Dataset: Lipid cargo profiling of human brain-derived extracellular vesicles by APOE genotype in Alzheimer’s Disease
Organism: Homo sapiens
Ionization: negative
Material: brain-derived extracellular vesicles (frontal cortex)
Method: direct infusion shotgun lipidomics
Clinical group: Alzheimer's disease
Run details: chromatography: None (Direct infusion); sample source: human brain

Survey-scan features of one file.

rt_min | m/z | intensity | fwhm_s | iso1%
0.17 | 852.506 | 2.0e5 | 17 | 54
0.17 | 798.564 | 1.7e5 | 14 | -
0.17 | 877.674 | 1.4e5 | 35 | -
0.17 | 642.946 | 1.4e5 | 2 | -
0.17 | 735.521 | 1.2e5 | 10 | -
0.17 | 861.663 | 1.1e5 | 16 | -
0.17 | 877.628 | 1.1e5 | 17 | -
0.17 | 787.569 | 1.0e5 | 9 | -
0.17 | 810.494 | 1.0e5 | 38 | -
0.17 | 792.938 | 8.9e4 | 8 | -
0.17 | 858.624 | 8.6e4 | 12 | -
0.17 | 874.609 | 8.2e4 | 16 | -
0.17 | 703.507 | 7.8e4 | 7 | -
0.17 | 741.472 | 7.6e4 | 7 | -
0.17 | 756.555 | 7.4e4 | 7 | -
0.17 | 772.536 | 7.3e4 | 7 | -
0.17 | 926.934 | 7.2e4 | 6 | -
0.17 | 632.492 | 7.1e4 | 4 | -
0.17 | 654.948 | 7.1e4 | 9 | -
0.17 | 818.489 | 6.8e4 | 3 | -
0.17 | 745.523 | 6.8e4 | 6 | -
0.18 | 746.513 | 1.0e5 | 12 | -
0.19 | 722.511 | 1.9e5 | 10 | -
0.19 | 773.554 | 8.5e4 | 9 | -
0.19 | 585.435 | 7.9e4 | 20 | -
0.19 | 703.521 | 7.8e4 | 10 | -
0.19 | 606.378 | 6.8e4 | 18 | -
0.20 | 914.541 | 1.0e5 | 48 | -
0.20 | 565.439 | 8.6e4 | 9 | -
0.20 | 760.551 | 8.4e4 | 20 | -
0.20 | 709.945 | 7.9e4 | 6 | -
0.20 | 601.461 | 7.8e4 | 4 | -
0.21 | 851.659 | 8.1e4 | 4 | -
0.21 | 817.505 | 7.8e4 | 18 | -
0.21 | 740.011 | 7.8e4 | 14 | -
0.21 | 935.670 | 7.7e4 | 6 | -
0.22 | 813.512 | 1.1e5 | 25 | -
0.22 | 915.644 | 7.7e4 | 4 | -
0.23 | 696.374 | 7.1e4 | 4 | -
0.24 | 591.403 | 7.6e4 | 10 | -
0.25 | 790.538 | 1.8e5 | 9 | -
0.25 | 644.960 | 8.7e4 | 10 | -
0.26 | 992.925 | 8.3e4 | 6 | -
0.27 | 722.511 | 1.8e5 | 16 | -
0.28 | 804.540 | 9.2e4 | 24 | 65
0.28 | 950.534 | 8.0e4 | 7 | -
0.29 | 796.516 | 1.7e5 | 68 | -
0.29 | 729.564 | 1.0e5 | 20 | -
0.29 | 592.950 | 9.4e4 | 7 | -
0.29 | 819.535 | 8.8e4 | 13 | -
0.29 | 710.973 | 8.6e4 | 8 | -
0.29 | 607.935 | 8.6e4 | 7 | -
0.29 | 699.981 | 8.0e4 | 8 | -
0.29 | 562.315 | 7.9e4 | 6 | -
0.29 | 736.405 | 7.1e4 | 4 | -
0.30 | 751.549 | 3.5e5 | 69 | -
0.30 | 647.466 | 7.2e4 | 15 | -
0.33 | 740.482 | 7.0e4 | 6 | -
0.34 | 740.523 | 8.3e4 | 7 | -
0.34 | 852.539 | 8.2e4 | 19 | -
0.34 | 659.948 | 7.3e4 | 5 | -
0.34 | 742.942 | 7.3e4 | 5 | -
0.34 | 821.517 | 6.8e4 | 3 | -
0.37 | 860.537 | 9.4e4 | 44 | -
0.37 | 745.523 | 7.9e4 | 11 | -
0.37 | 981.557 | 7.2e4 | 6 | -
0.38 | 861.663 | 9.6e4 | 34 | -
0.38 | 727.529 | 8.0e4 | 7 | -
0.38 | 741.472 | 7.0e4 | 8 | -
0.39 | 728.514 | 8.4e4 | 4 | -
0.39 | 762.507 | 8.1e4 | 10 | 71
0.40 | 699.981 | 8.7e4 | 16 | -
0.40 | 854.555 | 8.4e4 | 68 | -
0.40 | 626.324 | 8.4e4 | 4 | -
0.40 | 643.555 | 7.2e4 | 15 | -
0.40 | 870.623 | 7.1e4 | 5 | -
0.41 | 710.973 | 8.3e4 | 14 | -
0.41 | 674.368 | 6.9e4 | 11 | -
0.42 | 773.554 | 8.5e4 | 6 | -
0.42 | 899.511 | 7.5e4 | 8 | -
0.42 | 605.352 | 7.4e4 | 6 | -
0.43 | 782.533 | 1.4e5 | 38 | 46
0.43 | 703.507 | 1.0e5 | 21 | -
0.43 | 653.302 | 9.5e4 | 48 | -
0.43 | 753.506 | 8.4e4 | 37 | -
0.43 | 930.500 | 7.7e4 | 13 | -
0.43 | 787.569 | 7.3e4 | 15 | -
0.44 | 594.341 | 1.0e5 | 60 | -
0.44 | 845.611 | 9.2e4 | 58 | -
0.44 | 828.537 | 9.1e4 | 24 | -
0.44 | 801.566 | 8.5e4 | 40 | -
0.44 | 756.519 | 7.3e4 | 10 | -
0.45 | 918.666 | 9.4e4 | 26 | -
0.45 | 785.515 | 8.1e4 | 5 | -
0.46 | 567.409 | 7.4e4 | 17 | -
0.47 | 634.337 | 8.3e4 | 28 | -
0.47 | 596.444 | 8.2e4 | 4 | -
0.47 | 799.565 | 7.9e4 | 10 | -
0.47 | 779.521 | 7.7e4 | 5 | -
0.48 | 779.576 | 1.3e5 | 26 | -
